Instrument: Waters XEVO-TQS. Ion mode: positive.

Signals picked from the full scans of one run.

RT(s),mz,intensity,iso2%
648,540.558,8.9e6,-
648,606.104,8.4e6,-
648,474.562,7.7e6,-
651,474.498,9.9e6,-
651,752.362,9.5e6,-
651,408.245,7.5e6,-
654,606.296,1.1e7,-
654,753.770,8.4e6,-
654,387.824,8.0e6,-
654,488.325,7.2e6,-
657,578.644,1.1e7,-
657,518.154,1.0e7,-
657,606.168,7.9e6,-
660,326.561,9.8e6,-
660,628.379,9.4e6,-
660,387.888,8.4e6,-
660,488.069,7.9e6,-
660,518.026,7.8e6,-
664,496.454,9.2e6,-
664,533.645,8.9e6,-
664,577.620,8.8e6,-
664,488.133,7.7e6,-
664,326.626,6.9e6,-
667,798.575,8.1e6,-
667,402.611,7.9e6,-
667,325.921,7.1e6,-
667,488.261,7.1e6,-
670,628.507,9.1e6,-
670,539.982,8.8e6,-
670,540.814,6.7e6,-
676,628.315,9.2e6,-
676,496.198,8.9e6,-
676,570.195,8.7e6,-
676,430.137,6.6e6,-
679,430.201,8.6e6,-
679,528.588,8.2e6,-
679,570.579,6.6e6,-
679,540.750,6.4e6,-
683,562.129,1.1e7,-
683,562.001,9.0e6,-
